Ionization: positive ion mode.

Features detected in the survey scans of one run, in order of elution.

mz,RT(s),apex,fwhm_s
573.512,1035,2.6e1,8
509.486,1035,2.2e1,4
583.484,1035,1.5e1,4
634.632,1036,7.1e1,23
568.579,1036,4.7e1,5
698.222,1036,4.4e1,6
526.534,1036,4.1e1,18
658.633,1036,4.0e1,15
522.503,1036,3.9e1,18
674.667,1036,3.9e1,6
633.629,1036,3.5e1,9
685.213,1036,3.2e1,7
686.211,1036,2.9e1,5
869.472,1036,2.9e1,7
508.485,1036,2.8e1,4
643.596,1036,2.2e1,5
470.469,1036,1.6e1,5
578.564,1036,7.2e1,3
616.578,1036,5.0e1,6
684.213,1036,4.4e1,8
567.571,1036,4.0e1,9
975.563,1036,4.0e1,4
624.649,1036,3.9e1,4
607.599,1036,3.8e1,4
600.548,1036,3.3e1,8
642.601,1036,3.1e1,9
692.719,1036,3.1e1,2
680.706,1036,2.7e1,10
513.415,1036,1.8e1,4
648.648,1037,5.8e1,20
569.600,1037,3.0e1,7
527.434,1037,2.0e1,3
717.559,1037,1.7e1,7
646.632,1037,6.0e1,41
672.640,1037,3.6e1,8
652.675,1037,3.4e1,8
544.466,1037,2.6e1,4
526.428,1037,2.5e1,6
591.570,1038,4.2e1,7
670.637,1038,3.0e1,4
415.303,1038,2.3e1,4
657.623,1038,1.9e1,7
610.629,1038,6.3e1,29
663.467,1038,5.7e1,8
443.334,1038,4.3e1,10
691.516,1038,3.0e1,9
663.676,1038,2.7e1,4
510.349,1038,2.4e1,2
341.276,1038,1.8e1,4
588.547,1039,3.8e1,4
565.558,1039,3.3e1,5
631.593,1039,3.0e1,5
506.471,1039,2.4e1,8
855.452,1039,1.5e1,3
102.096,1039,1.5e1,4
578.573,1039,5.7e1,4
607.608,1039,4.1e1,6
574.532,1039,3.8e1,14
765.533,1039,3.0e1,4
563.533,1039,2.6e1,6
615.559,1039,2.4e1,3
555.462,1039,2.2e1,9
559.493,1039,2.1e1,7
497.494,1039,2.0e1,4
530.450,1039,2.0e1,4
129.989,1039,1.9e1,15
675.664,1039,1.8e1,7
480.454,1039,1.8e1,4
601.558,1039,1.8e1,4
592.583,1040,6.7e1,7
650.654,1040,5.0e1,7
182.198,1040,4.9e1,4
523.505,1040,3.7e1,3
664.666,1040,3.7e1,4
534.502,1040,3.3e1,6
719.552,1040,3.0e1,10
629.588,1040,2.8e1,5
686.650,1040,2.1e1,5
552.549,1040,6.6e1,21
596.612,1040,6.4e1,31
602.570,1040,4.0e1,11
656.609,1040,3.0e1,6
665.679,1040,2.7e1,6
217.110,1040,2.7e1,4
812.506,1040,2.5e1,3
494.469,1040,2.4e1,10
558.504,1040,1.9e1,8
909.658,1041,5.4e1,3
674.661,1041,4.0e1,3
406.336,1041,2.8e1,5
626.559,1041,2.7e1,8
645.641,1041,2.4e1,4
357.266,1041,4.2e1,14
535.491,1041,2.5e1,7
718.719,1041,2.3e1,10
541.567,1041,1.8e1,6
604.580,1042,5.8e1,12
618.600,1042,5.5e1,7
562.535,1042,5.2e1,14
540.553,1042,4.5e1,10
865.631,1042,4.4e1,4
695.498,1042,3.1e1,8
399.315,1042,3.1e1,6
581.578,1042,3.1e1,5
827.431,1042,2.7e1,4
860.677,1042,2.7e1,5
854.478,1042,2.5e1,4
609.609,1042,3.7e1,4
385.298,1042,2.9e1,7
366.326,1042,2.1e1,7
511.504,1042,1.9e1,3
158.967,1042,1.5e1,5
582.597,1043,5.3e1,11
567.565,1043,4.0e1,3
545.481,1043,3.3e1,8
587.527,1043,3.3e1,6
549.516,1043,2.4e1,9
520.500,1043,2.4e1,4
577.405,1043,1.8e1,4
821.601,1043,6.7e1,2
550.538,1043,6.6e1,25
552.556,1043,5.5e1,5
568.587,1043,5.5e1,7
522.504,1043,5.1e1,4
853.463,1043,4.1e1,7
512.529,1043,3.0e1,6
506.459,1043,2.7e1,3
675.678,1043,1.9e1,6
564.556,1044,6.5e1,13
650.668,1044,5.4e1,5
524.521,1044,4.4e1,22
630.598,1044,4.3e1,8
523.491,1044,3.2e1,4
637.640,1044,2.9e1,4
584.605,1044,2.9e1,7
527.545,1044,1.8e1,4
424.380,1044,1.6e1,2
540.550,1044,5.6e1,16
609.620,1044,3.0e1,4
508.489,1044,2.5e1,8
520.478,1044,2.5e1,4
547.501,1044,2.5e1,7
733.575,1044,2.3e1,4
507.471,1044,1.9e1,3
869.465,1044,1.5e1,5
636.651,1045,6.4e1,8
632.613,1045,6.0e1,27
593.583,1045,4.6e1,13
445.316,1045,3.9e1,13
656.619,1045,2.8e1,4
561.515,1045,2.8e1,8
734.558,1045,2.7e1,3
628.592,1045,2.7e1,3
575.541,1045,2.6e1,6
643.590,1045,2.5e1,3
686.663,1045,2.5e1,4
591.583,1045,2.2e1,3
261.137,1045,2.0e1,5
170.101,1045,1.8e1,5
777.571,1045,5.4e1,4
562.527,1045,4.8e1,4
534.503,1045,4.2e1,5
663.659,1045,3.5e1,6
664.471,1045,2.5e1,4
703.568,1045,2.3e1,3
606.597,1046,7.0e1,10
634.631,1046,6.2e1,11
620.607,1046,5.7e1,3
764.532,1046,5.0e1,7
729.600,1046,3.8e1,2
574.548,1046,3.4e1,6
496.484,1046,3.2e1,3
809.606,1046,5.2e1,3
538.531,1046,4.8e1,9
702.452,1046,2.7e1,4
625.319,1046,2.6e1,3
842.539,1046,2.5e1,4
519.465,1046,2.0e1,6
805.481,1047,7.0e1,6
876.626,1047,5.8e1,3
819.574,1047,5.7e1,4
1546.006,1047,4.7e1,3
837.588,1047,4.5e1,5
1589.041,1047,3.9e1,3
846.575,1047,3.8e1,4
650.656,1047,3.7e1,4
685.592,1047,3.0e1,4
1466.959,1047,2.9e1,3
651.412,1047,2.2e1,2
518.466,1047,1.8e1,6
506.475,1047,1.8e1,6
335.265,1047,7.1e1,3
595.476,1047,6.7e1,4
757.532,1047,6.0e1,3
689.521,1047,5.0e1,5
782.522,1047,4.5e1,3
735.427,1047,4.4e1,4
763.488,1047,4.2e1,3
617.573,1047,2.9e1,8
670.617,1047,2.7e1,10
